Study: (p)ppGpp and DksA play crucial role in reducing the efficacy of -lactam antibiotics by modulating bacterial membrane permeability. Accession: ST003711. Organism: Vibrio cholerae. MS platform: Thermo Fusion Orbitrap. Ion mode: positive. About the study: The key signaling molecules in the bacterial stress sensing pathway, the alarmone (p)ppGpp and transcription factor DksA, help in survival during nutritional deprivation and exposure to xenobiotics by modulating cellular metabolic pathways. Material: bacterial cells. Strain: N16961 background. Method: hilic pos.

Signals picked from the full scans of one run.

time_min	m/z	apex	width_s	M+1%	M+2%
6.20	331.0450	3.6e4	11	-	-
6.20	331.0538	3.2e4	7	-	-
6.20	382.1721	3.0e4	9	-	-
6.20	288.1667	2.8e4	7	-	-
6.20	291.1187	2.7e4	7	-	-
6.20	428.0368	2.1e4	32	-	-
6.20	362.9991	1.8e4	9	-	-
6.20	370.0524	1.7e4	11	-	-
6.20	266.0885	1.6e4	9	-	-
6.20	311.0042	1.6e4	7	-	-
6.20	378.0804	1.3e4	7	-	-
6.20	349.0674	1.3e4	9	-	-
6.20	194.1022	1.2e4	25	-	-
6.20	284.1605	9.5e3	12	-	-
6.20	248.9152	9.2e3	7	-	-
6.20	246.1096	8.4e3	21	-	-
6.20	593.0182	7.7e3	7	-	-
6.23	288.2031	7.9e4	7	-	-
6.23	248.9327	7.7e4	11	-	-
6.23	219.0976	6.7e4	7	-	-
6.23	285.1194	6.5e4	9	-	-
6.23	231.0265	5.4e4	11	-	-
6.23	246.9171	5.3e4	12	-	-
6.23	146.0925	4.7e4	11	-	-
6.23	138.0550	4.5e4	9	-	-
6.23	640.0453	4.3e4	7	-	-
6.23	132.0656	3.6e4	7	-	-
6.23	649.2464	3.2e4	7	-	-
6.23	232.9588	3.2e4	9	-	-
6.23	353.0147	2.9e4	9	-	-
6.23	476.9363	2.2e4	11	-	-
6.23	210.9769	2.1e4	7	-	-
6.23	76.0395	2.0e4	7	-	-
6.23	377.1303	1.9e4	7	-	-
6.23	522.0727	1.7e4	7	-	-
6.23	423.9822	1.7e4	11	-	-
6.23	114.0550	1.4e4	12	-	-
6.23	342.0698	1.3e4	9	-	-
6.23	195.0053	1.2e4	9	-	-
6.23	887.1262	9.2e3	7	-	-
6.23	171.1128	7.8e3	23	-	-
6.23	205.0819	7.7e3	9	-	-
6.26	268.9823	7.9e4	11	-	-
6.26	186.0761	6.9e4	9	-	-
6.26	270.1813	5.4e4	9	-	-
6.26	213.0159	5.0e4	11	-	-
6.26	290.9643	4.7e4	9	-	-
6.26	302.0636	4.6e4	9	-	-
6.26	97.0285	3.8e4	11	-	-
6.26	377.9754	3.6e4	7	-	-
6.26	387.0103	3.3e4	9	-	-
6.26	204.0091	3.2e4	7	-	-
6.26	665.2418	2.8e4	7	-	-
6.26	176.8754	2.7e4	11	-	-
6.26	478.9519	2.5e4	9	-	-
6.26	248.0530	2.5e4	11	-	-
6.26	324.0457	2.4e4	7	-	-
6.26	230.9432	2.4e4	9	-	-
6.26	253.0084	2.2e4	11	-	-
6.26	283.0691	2.0e4	16	-	-
6.26	536.9575	1.7e4	7	-	-
6.26	308.9364	1.5e4	9	-	-
6.26	114.8929	1.4e4	9	-	-
6.26	232.9014	1.3e4	30	-	-
6.26	362.0016	1.3e4	7	-	-
6.26	400.9550	1.2e4	9	-	-
6.26	444.0317	1.1e4	7	-	-
6.26	250.9309	1.0e4	11	-	-
6.26	158.0812	1.0e4	21	-	-
6.26	720.2584	9.0e3	9	-	-
6.26	664.2310	7.9e3	7	-	-
6.29	330.0699	6.8e4	7	-	-
6.29	137.0459	4.4e4	23	-	-
6.29	87.0442	4.2e4	9	-	-
6.29	284.0530	3.8e4	7	-	-
6.29	360.0691	3.3e4	9	-	-
6.29	566.9680	2.4e4	7	-	-
6.29	86.0602	2.3e4	11	-	-
6.29	506.9469	1.4e4	7	-	-
6.29	285.0485	1.2e4	7	-	-
6.29	216.9065	1.2e4	7	-	-
6.29	308.0642	8.8e3	9	-	-
6.29	115.0755	8.3e3	53	-	-
6.29	221.1383	5.4e3	9	-	-
6.32	362.0150	8.3e4	7	-	-
6.32	273.0370	7.5e4	11	-	-
6.32	244.1292	5.9e4	9	-	-
6.32	329.0036	4.7e4	9	-	-
6.32	402.0212	4.1e4	7	-	-
6.32	148.0427	3.4e4	7	-	-
6.32	428.0718	3.3e4	7	-	-
6.32	219.0053	3.2e4	7	-	-
6.32	237.0159	3.0e4	7	-	-
6.32	116.0108	1.9e4	9	-	-
6.32	529.0122	1.7e4	9	-	-
6.32	246.0374	1.5e4	23	-	-
6.32	442.8711	1.4e4	11	-	-
6.32	145.0496	1.4e4	16	-	-
6.32	417.2457	1.3e4	7	-	-
6.32	101.0711	1.3e4	14	-	-
6.32	229.0108	1.1e4	12	-	-
6.32	366.9594	1.1e4	14	-	-
6.32	350.1824	1.1e4	16	-	-
6.32	248.0319	8.5e3	32	-	-
6.32	199.2057	7.2e3	50	-	-
6.32	125.0710	6.4e3	50	-	-
6.35	106.0500	8.3e4	7	-	-
6.35	112.0507	7.5e4	11	-	-
6.35	559.0227	6.2e4	11	-	-
6.35	226.1550	5.8e4	7	-	-
6.35	596.9786	4.7e4	12	-	-
6.35	320.9749	4.7e4	20	-	-
6.35	223.0826	3.7e4	9	-	-
6.35	227.1390	3.6e4	7	-	-
6.35	87.0554	2.1e4	7	-	-
6.35	581.0048	1.9e4	11	-	-
6.35	503.0562	1.7e4	9	-	-
6.35	517.0124	1.6e4	9	-	-
6.35	338.9470	1.6e4	20	-	-
6.35	152.0567	1.4e4	11	-	-
6.35	301.1507	1.2e4	7	-	-
6.35	634.9345	1.2e4	12	-	-
6.35	408.0904	1.1e4	11	-	-
6.35	433.0507	1.0e4	11	-	-
6.35	624.0952	1.0e4	7	-	-
6.35	345.0708	8.9e3	12	-	-
6.35	308.0742	8.8e3	7	-	-
6.35	157.0972	6.3e3	16	-	-
6.38	331.0539	5.4e4	7	-	-
6.38	175.1078	4.4e4	9	-	-
6.38	551.1952	3.9e4	9	-	-
6.38	268.0850	3.8e4	7	-	-
6.38	258.1102	3.7e4	7	-	-
6.38	556.3217	2.6e4	11	-	-
6.38	260.1969	2.5e4	9	-	-
6.38	230.1136	2.4e4	9	-	-
6.38	174.0873	2.4e4	23	-	-
6.38	297.2173	1.8e4	25	-	-
6.38	543.0488	1.4e4	9	-	-
6.38	474.2680	1.2e4	23	-	-
6.38	241.0108	1.1e4	11	-	-
6.38	242.0425	9.6e3	11	-	-
6.38	237.9789	7.7e3	32	-	-
6.38	334.3034	6.5e3	43	-	-
6.41	552.0047	6.7e4	7	-	-
6.41	498.0750	6.7e4	7	-	-
6.41	168.0768	6.3e4	11	-	-
6.41	276.0010	6.3e4	9	-	-
6.41	389.9519	4.7e4	9	-	-
6.41	260.0530	3.2e4	12	-	-
6.41	217.0604	2.6e4	7	-	-
6.41	536.0309	2.6e4	7	-	-
6.41	649.9822	2.3e4	7	-	-
6.41	403.2301	2.2e4	11	-	-
6.41	324.1667	2.1e4	7	-	-
6.41	113.0710	1.8e4	12	-	-
6.41	491.0566	1.7e4	9	-	-
6.41	259.0214	1.6e4	20	-	-
6.41	589.0337	1.5e4	9	-	-
6.41	115.0867	1.5e4	9	-	-
6.41	276.0479	1.5e4	12	-	-
6.41	184.0369	1.1e4	7	-	-
6.41	634.0079	1.0e4	7	-	-
6.41	687.9378	9.6e3	7	-	-
6.41	200.0318	9.3e3	21	-	-
6.41	195.0029	9.0e3	14	-	-
6.41	252.1443	8.0e3	12	-	-
6.41	226.1802	7.0e3	43	-	-
6.44	110.0714	6.7e4	9	-	-
6.44	214.0589	5.8e4	7	-	-
6.44	291.0476	2.9e4	14	-	-
6.44	487.9289	2.7e4	9	-	-
6.44	427.9077	2.5e4	9	-	-
6.44	373.9780	2.5e4	7	-	-
6.44	375.2239	2.5e4	16	-	-
6.44	623.8618	2.2e4	9	-	-
6.44	293.9731	1.9e4	7	-	-
6.44	216.0269	1.8e4	7	-	-
6.44	525.8849	1.8e4	9	-	-
6.44	471.9549	1.7e4	7	-	-
6.44	411.9340	1.5e4	7	-	-
6.44	509.9109	1.3e4	7	-	-
6.46	500.1754	7.5e4	7	-	-
6.46	434.9257	7.1e4	16	-	-
6.46	291.1299	6.8e4	7	-	-
6.46	418.9518	3.3e4	14	-	-
6.46	361.2446	3.1e4	11	-	-
6.46	484.2014	1.9e4	7	-	-
6.46	668.8358	1.3e4	12	-	-
6.46	417.1981	1.2e4	7	-	-
6.46	474.8797	9.0e3	21	-	-
6.46	112.0758	7.4e3	36	-	-
6.46	133.0860	6.9e3	50	-	-
6.49	429.1384	6.5e4	7	-	-
6.49	427.0953	5.8e4	7	-	-
6.49	472.8817	4.1e4	11	-	-
6.49	408.8057	3.3e4	18	-	-
6.49	506.7828	3.0e4	9	-	-
6.49	456.9077	2.6e4	14	-	-
6.49	570.8587	2.3e4	16	-	-
6.49	272.8728	2.3e4	14	-	-
6.49	554.8848	2.0e4	11	-	-
6.49	490.8088	1.9e4	12	-	-
6.49	392.8317	1.9e4	14	-	-
6.49	592.8408	1.7e4	16	-	-
6.49	256.8989	1.5e4	18	-	-
6.49	608.8145	1.4e4	20	-	-
6.49	230.0425	1.4e4	27	-	-
6.49	465.0512	1.4e4	7	-	-
6.49	690.8176	1.4e4	12	-	-
6.49	706.7915	1.2e4	7	-	-
6.49	642.7158	1.1e4	7	-	-
6.49	139.1230	1.1e4	11	-	-
6.49	337.9521	8.3e3	16	-	-
6.52	111.0554	6.7e4	37	-	-
6.52	358.1012	5.8e4	7	-	-
6.52	176.8941	5.2e4	28	-	-
6.52	544.7387	4.9e4	12	-	-
6.52	264.0901	4.1e4	9	-	-
6.52	528.7646	3.7e4	11	-	-
6.52	180.0867	3.5e4	11	-	-
6.52	278.8809	2.7e4	21	-	-
6.52	273.2424	2.5e4	292	-	-
6.52	582.6948	2.1e4	12	-	-
6.52	246.0795	2.1e4	11	-	-
6.52	432.7856	1.6e4	12	-	-
6.52	546.7366	1.5e4	9	-	-
6.52	680.6719	1.4e4	11	-	-
6.52	512.7908	1.2e4	11	-	-
6.52	550.7465	1.1e4	12	-	-
6.52	384.8656	8.3e3	14	-	-
6.52	292.8182	8.1e3	12	-	-
6.52	718.6273	7.8e3	7	-	-
6.52	530.7627	7.3e3	9	-	-
6.52	134.0812	7.0e3	27	-	-
6.52	410.8038	6.9e3	9	-	-
6.52	686.6792	6.8e3	7	-	-
6.52	728.7734	5.9e3	7	-	-
6.52	272.8640	5.8e3	16	-	-
6.52	207.1591	5.5e3	30	-	-
6.55	216.1707	7.8e4	9	-	-
6.55	446.7615	6.2e4	16	-	-
6.55	430.7876	5.0e4	18	-	-
6.55	293.2880	3.7e4	131	-	-
6.55	312.8269	3.7e4	18	-	-
6.55	566.7205	2.8e4	14	-	-
6.55	468.7435	2.2e4	16	-	-
6.55	414.8137	1.9e4	18	-	-
6.55	371.3157	1.9e4	290	-	-
6.55	484.7174	1.9e4	20	-	-
6.55	386.7588	1.7e4	28	-	-
6.55	448.7595	1.5e4	16	-	-
6.55	664.6977	1.4e4	11	-	-
6.55	358.1739	1.4e4	7	-	-
6.55	702.6534	1.2e4	9	-	-
6.55	89.0598	9.5e3	34	-	-
6.55	221.1384	7.5e3	34	-	-
6.55	116.0819	7.1e3	16	-	-
6.55	382.8500	7.0e3	12	-	-
6.55	568.7190	6.9e3	7	-	-
6.55	537.1659	6.7e3	21	-	-
6.55	327.0082	6.4e3	37	-	-
6.55	289.2374	6.4e3	36	-	-
6.55	604.6767	5.8e3	11	-	-
6.55	235.1904	5.8e3	36	-	-
6.55	286.2378	5.6e3	30	-	-
6.58	358.9800	3.1e4	55	-	-
6.58	332.8108	3.0e4	32	-	-
6.58	416.9152	2.3e4	21	-	-
6.58	101.0598	1.7e4	197	-	-
6.58	296.8529	1.6e4	14	-	-
6.58	142.9481	1.4e4	34	-	-
6.58	452.7696	1.2e4	20	-	-
6.58	542.6762	1.1e4	23	-	-
6.58	246.1812	1.1e4	12	-	-
6.58	104.9924	1.0e4	34	-	-
6.58	352.8135	9.9e3	28	-	-
6.58	98.0714	8.5e3	43	-	-
6.58	438.8972	7.7e3	27	-	-
6.58	486.7157	6.9e3	12	-	-
6.58	470.7418	6.4e3	18	-	-
6.58	306.2429	6.2e3	32	-	-
6.58	164.1363	5.5e3	37	-	-
6.61	214.8499	4.1e4	43	-	-
6.61	368.7874	2.8e4	28	-	-
6.61	406.7433	2.6e4	32	-	-
6.61	384.7613	2.5e4	28	-	-
6.61	108.0557	2.4e4	28	-	-
6.61	408.7409	1.6e4	30	-	-
6.61	370.7849	1.5e4	28	-	-
6.61	137.1325	1.3e4	204	-	-
6.61	400.9413	9.5e3	30	-	-
6.61	520.6944	8.3e3	23	-	-
6.61	167.0737	7.9e3	7	-	-
6.61	558.6503	7.5e3	20	-	-
6.61	160.9201	7.3e3	28	-	-
6.61	180.1594	7.3e3	44	-	-
6.61	640.6530	6.2e3	7	-	-
6.64	279.2723	4.3e4	129	-	-
6.64	422.7172	2.2e4	34	-	-
6.64	186.1601	2.1e4	11	-	-
6.64	337.3143	8.8e3	36	-	-
6.64	370.7666	8.7e3	25	-	-
6.64	290.2690	8.0e3	41	-	-
6.64	526.7023	7.7e3	18	-	-
6.64	496.6499	7.6e3	28	-	-
6.64	269.2112	6.3e3	34	-	-
6.64	75.0554	6.2e3	30	-	-
6.67	215.2230	7.8e4	39	12	-
6.67	322.2952	3.4e4	354	-	-
6.67	85.1013	2.1e4	126	-	-
6.67	129.1387	1.8e4	16	-	-
6.67	480.6759	1.0e4	28	-	-
6.67	204.2202	9.3e3	21	-	-
6.67	112.1122	8.1e3	14	-	-
6.67	199.1917	8.1e3	28	-	-
6.67	275.8475	8.0e3	25	-	-
6.67	255.2431	6.2e3	34	-	-
6.67	142.1340	5.5e3	25	-	-
6.70	286.7844	3.9e4	34	-	-
6.70	679.0652	3.6e4	7	-	-
6.70	487.1658	3.6e4	9	-	-
6.70	527.1584	3.1e4	9	-	-
6.70	325.1130	3.0e4	7	-	-
6.70	130.0976	2.4e4	74	-	-
6.70	505.1759	1.7e4	7	-	-
6.70	617.0648	1.7e4	7	-	-
6.70	454.8711	9.0e3	32	-	-
6.70	427.3784	7.2e3	44	-	-
6.70	282.2792	6.1e3	18	-	-
6.70	170.0965	5.9e3	36	-	-
6.73	270.8105	3.4e4	30	-	-
6.73	630.1687	3.0e4	7	-	-
6.73	324.7585	1.5e4	28	-	-
6.73	418.2296	1.4e4	7	-	-
6.73	424.7149	1.3e4	34	-	-
6.73	151.0965	1.2e4	64	-	-
6.73	161.1285	1.2e4	9	-	-
6.73	316.8369	1.1e4	28	-	-
6.73	482.6733	1.1e4	23	-	-
6.73	282.2217	9.2e3	37	-	-
6.73	309.2273	8.0e3	32	-	-
6.73	276.1959	6.1e3	12	-	-
6.73	684.2031	6.0e3	11	-	-
6.76	168.1495	6.9e4	14	8	-
6.76	347.1926	4.7e4	5	-	-
6.76	360.7170	2.0e4	28	-	-
6.76	198.8760	1.7e4	32	-	-
6.76	131.0816	1.3e4	64	-	-
6.76	257.2475	7.4e3	36	-	-
6.76	142.0350	7.1e3	30	-	-
6.76	452.3220	7.1e3	36	-	-
6.76	466.6994	6.5e3	25	-	-
6.76	171.1380	6.3e3	32	-	-
6.76	111.1169	5.8e3	37	-	-
6.79	100.0758	7.6e4	9	-	-
6.79	309.1082	1.6e4	12	-	-
6.79	308.7844	1.4e4	28	-	-
6.79	322.7611	1.4e4	27	-	-
6.79	215.1254	8.3e3	44	-	-
6.79	122.0713	8.1e3	11	-	-
6.79	187.1263	7.7e3	39	-	-
6.79	444.6993	6.9e3	25	-	-
6.79	256.2635	5.9e3	28	-	-
6.79	422.6705	5.5e3	23	-	-
6.82	308.7665	2.7e4	27	-	-
6.82	362.7144	1.8e4	28	-	-
6.82	434.6496	9.3e3	23	-	-
6.82	520.6294	9.3e3	23	-	-
6.82	330.7664	8.9e3	25	-	-
6.82	464.7019	8.8e3	21	-	-
6.82	334.8087	8.0e3	30	-	-
6.82	518.6318	7.3e3	11	-	-
6.82	372.3191	7.0e3	12	-	-
6.82	323.2987	5.7e3	32	-	-
6.82	482.6553	5.5e3	16	-	-
6.85	237.0904	7.0e4	11	-	-
6.85	419.3157	5.5e4	97	29	-
6.85	233.1496	3.9e4	7	-	-
6.85	210.1700	3.2e4	204	-	-
6.85	180.9040	2.6e4	30	-	-
6.85	275.0463	1.8e4	7	-	-
6.85	306.7872	1.8e4	28	-	-
6.85	254.8365	1.5e4	28	-	-
6.85	390.7693	1.5e4	30	-	-
6.85	260.7609	1.4e4	21	-	-
6.85	175.1329	1.3e4	105	-	-
6.85	445.1201	1.3e4	60	-	-
6.85	71.0857	1.2e4	87	-	-
6.85	186.8283	1.1e4	27	-	-
6.85	293.1748	9.5e3	57	-	-
6.85	274.8265	9.3e3	18	-	-
6.85	392.7669	8.8e3	25	-	-
6.85	368.7225	8.4e3	16	-	-
6.85	348.7380	7.4e3	25	-	-
6.85	334.6934	7.0e3	16	-	-
6.85	86.0966	6.5e3	36	-	-
6.85	101.0962	6.1e3	18	-	-
6.85	315.2530	5.7e3	25	-	-
6.85	382.7172	5.4e3	16	-	-
